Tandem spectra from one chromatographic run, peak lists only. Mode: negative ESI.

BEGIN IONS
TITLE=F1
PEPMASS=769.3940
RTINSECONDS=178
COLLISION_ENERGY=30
769.392 100
731.426 55
733.438 43
655.490 32
733.410 30
733.477 12
731.392 10
655.464 9
731.454 9
638.996 7
END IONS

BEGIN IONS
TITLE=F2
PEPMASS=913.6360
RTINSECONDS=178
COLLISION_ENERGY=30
913.586 100
END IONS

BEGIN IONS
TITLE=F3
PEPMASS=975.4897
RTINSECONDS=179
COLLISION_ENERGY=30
975.490 100
939.519 8
464.325 5
881.480 3
END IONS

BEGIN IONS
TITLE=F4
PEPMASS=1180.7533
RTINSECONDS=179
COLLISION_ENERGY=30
1180.765 100
657.489 20
1144.780 11
1144.844 4
975.509 4
1144.512 1
END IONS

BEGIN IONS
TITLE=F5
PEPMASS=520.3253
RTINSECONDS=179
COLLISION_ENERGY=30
301.216 100
462.294 34
257.229 28
218.104 24
236.114 10
464.296 8
468.334 8
464.320 5
193.974 5
436.274 4
196.038 4
520.319 3
129.021 3
467.328 3
301.249 2
72.995 2
END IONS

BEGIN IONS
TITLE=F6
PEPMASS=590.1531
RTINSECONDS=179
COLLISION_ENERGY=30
323.083 100
340.055 82
340.069 78
198.035 74
522.265 41
508.335 37
590.157 29
502.388 27
538.376 17
296.076 15
504.366 15
175.005 13
287.974 13
552.246 11
152.031 9
465.101 6
322.055 5
307.105 5
296.064 5
283.275 5
154.040 4
141.016 4
234.088 2
END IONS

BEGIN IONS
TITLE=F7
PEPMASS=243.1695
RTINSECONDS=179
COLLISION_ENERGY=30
130.094 100
END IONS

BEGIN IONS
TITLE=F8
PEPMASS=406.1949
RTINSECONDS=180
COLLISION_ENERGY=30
130.089 100
216.134 86
END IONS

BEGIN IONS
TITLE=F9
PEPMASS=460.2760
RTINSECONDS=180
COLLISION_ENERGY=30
460.277 100
196.037 31
140.019 21
140.983 3
399.226 3
78.961 2
195.980 2
193.982 2
140.975 2
END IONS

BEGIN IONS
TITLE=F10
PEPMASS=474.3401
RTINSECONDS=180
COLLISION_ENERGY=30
436.281 100
255.232 77
236.119 13
196.033 12
438.299 10
218.104 7
474.341 7
END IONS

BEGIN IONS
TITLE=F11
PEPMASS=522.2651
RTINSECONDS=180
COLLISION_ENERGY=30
464.309 100
522.262 18
462.294 6
297.275 5
253.218 4
196.036 4
267.272 3
283.258 2
403.261 2
462.322 1
436.281 1
421.269 1
197.955 1
303.226 1
303.246 1
END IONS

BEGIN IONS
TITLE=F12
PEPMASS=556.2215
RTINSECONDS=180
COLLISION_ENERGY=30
281.246 100
506.325 76
520.240 43
504.310 6
279.227 6
283.256 5
197.956 5
243.215 4
218.106 4
518.589 3
287.195 2
301.219 2
253.985 1
224.085 1
504.325 1
78.959 1
END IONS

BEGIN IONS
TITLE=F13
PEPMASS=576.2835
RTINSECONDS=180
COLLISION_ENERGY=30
540.233 100
301.219 74
538.234 54
526.291 53
257.219 13
515.158 9
156.892 9
215.941 8
340.078 7
215.927 7
540.262 7
515.135 7
502.288 7
213.923 6
538.204 5
271.959 3
269.958 3
94.922 2
154.897 1
END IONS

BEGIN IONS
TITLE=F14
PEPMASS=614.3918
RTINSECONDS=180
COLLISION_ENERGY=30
564.400 100
564.361 24
339.323 17
562.379 16
578.288 12
337.314 11
464.328 4
END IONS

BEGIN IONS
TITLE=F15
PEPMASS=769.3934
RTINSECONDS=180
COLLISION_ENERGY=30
769.394 100
733.413 78
731.419 63
731.386 11
733.455 8
733.384 4
END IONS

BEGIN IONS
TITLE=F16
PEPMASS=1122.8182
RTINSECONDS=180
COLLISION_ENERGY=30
657.500 100
659.515 1
END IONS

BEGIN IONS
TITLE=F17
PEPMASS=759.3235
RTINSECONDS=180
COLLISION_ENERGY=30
759.329 100
524.277 1
508.333 1
END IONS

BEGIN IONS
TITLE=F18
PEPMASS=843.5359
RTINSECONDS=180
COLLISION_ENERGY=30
843.542 100
759.327 3
759.302 1
END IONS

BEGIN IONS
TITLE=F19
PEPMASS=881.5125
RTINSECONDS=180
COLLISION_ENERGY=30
881.523 100
881.474 6
881.617 2
881.431 1
END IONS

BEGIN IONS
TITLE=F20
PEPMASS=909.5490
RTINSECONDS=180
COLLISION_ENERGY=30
909.554 100
464.311 1
581.317 1
END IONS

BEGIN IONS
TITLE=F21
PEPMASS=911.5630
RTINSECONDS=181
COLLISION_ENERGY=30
911.568 100
END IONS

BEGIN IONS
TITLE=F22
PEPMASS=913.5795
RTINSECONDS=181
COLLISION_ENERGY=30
913.586 100
END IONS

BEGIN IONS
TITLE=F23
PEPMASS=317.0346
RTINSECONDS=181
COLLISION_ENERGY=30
175.008 100
142.976 90
114.977 58
83.018 39
233.061 16
175.052 14
END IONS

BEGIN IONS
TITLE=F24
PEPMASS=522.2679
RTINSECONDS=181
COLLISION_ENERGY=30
464.311 100
522.265 18
253.215 12
472.328 6
251.194 5
283.270 5
436.282 5
462.303 4
196.030 4
238.078 4
218.109 3
403.259 2
462.275 2
253.978 2
480.302 2
138.920 1
224.060 1
197.958 1
END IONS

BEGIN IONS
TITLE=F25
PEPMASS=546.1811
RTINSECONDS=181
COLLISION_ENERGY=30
510.206 100
494.361 83
275.202 61
277.216 33
494.313 21
496.327 16
213.939 7
218.102 5
276.209 5
495.349 5
496.352 4
349.266 3
236.115 3
428.216 3
231.207 3
269.960 3
464.310 2
508.254 2
485.140 2
496.374 2
72.995 1
154.899 1
494.417 1
494.739 1
END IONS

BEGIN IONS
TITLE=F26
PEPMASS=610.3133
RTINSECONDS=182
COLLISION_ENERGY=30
536.371 100
341.209 33
560.324 30
311.299 20
560.367 15
558.335 10
335.284 10
574.321 7
515.264 7
128.890 4
515.250 4
297.220 3
574.200 3
536.334 3
59.016 2
297.237 1
END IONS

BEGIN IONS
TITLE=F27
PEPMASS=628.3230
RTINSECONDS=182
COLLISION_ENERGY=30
341.211 100
297.218 42
578.333 29
560.323 20
132.888 18
218.101 11
236.110 8
161.128 8
130.892 6
628.321 6
584.381 6
323.212 6
207.099 4
341.247 4
72.993 4
578.317 4
243.182 4
133.098 4
436.267 3
173.049 3
159.110 3
146.869 3
159.085 2
540.235 2
57.039 2
462.280 2
195.100 2
203.146 1
193.117 1
189.126 1
175.117 1
END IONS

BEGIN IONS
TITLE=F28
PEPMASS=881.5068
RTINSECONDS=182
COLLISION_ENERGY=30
436.280 100
END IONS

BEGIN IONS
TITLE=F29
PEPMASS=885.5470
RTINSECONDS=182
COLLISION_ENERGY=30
885.553 100
881.516 1
END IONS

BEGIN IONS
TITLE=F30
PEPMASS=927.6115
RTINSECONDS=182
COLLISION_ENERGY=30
464.311 100
462.294 70
885.527 9
462.372 3
463.300 2
437.292 2
462.846 1
462.264 1
437.272 1
END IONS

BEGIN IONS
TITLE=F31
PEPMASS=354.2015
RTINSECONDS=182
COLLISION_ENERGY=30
130.090 100
171.076 83
182.083 54
195.111 33
140.974 28
114.057 17
74.029 14
END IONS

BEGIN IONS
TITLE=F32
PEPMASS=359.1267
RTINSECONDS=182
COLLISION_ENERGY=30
156.067 100
233.122 29
130.088 28
182.050 19
111.034 15
144.967 10
125.945 9
251.140 9
239.134 9
59.015 8
222.108 8
75.007 7
97.029 5
41.998 4
END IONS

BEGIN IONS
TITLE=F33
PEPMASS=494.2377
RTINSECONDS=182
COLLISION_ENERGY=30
436.283 100
462.298 30
494.237 6
196.038 6
275.206 4
197.960 3
297.280 3
265.256 2
401.251 2
462.329 2
405.270 1
253.997 1
END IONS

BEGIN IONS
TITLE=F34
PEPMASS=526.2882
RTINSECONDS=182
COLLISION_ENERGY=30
474.344 100
255.232 56
329.249 23
218.101 10
476.346 9
429.289 5
475.349 4
236.117 3
257.247 3
256.232 3
431.307 2
464.307 2
476.322 1
219.108 1
385.263 1
END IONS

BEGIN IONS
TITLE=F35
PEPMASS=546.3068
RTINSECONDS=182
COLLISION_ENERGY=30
494.361 100
275.199 97
510.207 75
494.314 26
510.232 16
277.214 13
496.335 12
496.365 11
154.897 7
276.196 7
218.105 5
494.439 5
485.140 4
213.932 4
322.275 3
405.269 3
366.268 3
508.233 3
236.114 2
528.273 2
496.299 2
269.955 2
161.045 1
327.230 1
59.015 1
253.214 1
231.222 1
508.256 1
END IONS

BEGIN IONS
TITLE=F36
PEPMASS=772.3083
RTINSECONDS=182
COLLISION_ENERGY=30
706.320 100
736.335 71
494.332 10
736.295 7
772.302 3
275.208 3
END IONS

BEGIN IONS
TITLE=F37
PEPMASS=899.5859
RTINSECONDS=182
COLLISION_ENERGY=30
462.299 100
436.282 99
899.599 3
460.838 3
END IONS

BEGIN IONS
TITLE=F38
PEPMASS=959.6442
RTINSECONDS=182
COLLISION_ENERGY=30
436.282 100
959.632 23
923.561 7
464.315 5
923.591 4
921.574 3
923.651 1
464.340 1
436.349 1
921.519 1
END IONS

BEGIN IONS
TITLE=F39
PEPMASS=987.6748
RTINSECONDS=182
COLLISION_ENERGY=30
464.310 100
987.676 74
436.283 37
959.566 19
951.625 7
463.309 4
951.569 4
923.601 4
959.635 2
923.573 2
462.312 2
END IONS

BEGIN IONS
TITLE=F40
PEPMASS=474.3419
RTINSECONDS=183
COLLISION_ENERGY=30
436.287 100
255.231 72
438.284 14
218.104 13
261.128 5
196.038 5
474.347 4
236.120 3
196.028 3
57.034 3
73.029 1
277.220 1
END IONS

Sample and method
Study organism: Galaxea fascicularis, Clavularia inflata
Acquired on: ABI Sciex 6600 TripleTOF
Preparation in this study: Frozen holobiont ground, extracted with methanol/acetonitrile/water (2:2:1), dried, reconstituted in acetonitrile/water; HILIC (BEH Amide) LC-MS/MS on TripleTOF 6600, IDA, positive and negative modes.
Treatment: heat stress (33 °C)
Material: whole coral holobiont
Method: HILIC, negative mode
Time: 72 h
This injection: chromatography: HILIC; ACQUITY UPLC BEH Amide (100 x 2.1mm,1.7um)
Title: Lineage-Specific Thermal Tolerance Mechanisms in Stony and Soft Corals: Insights from Photophysiology and Metabolomics
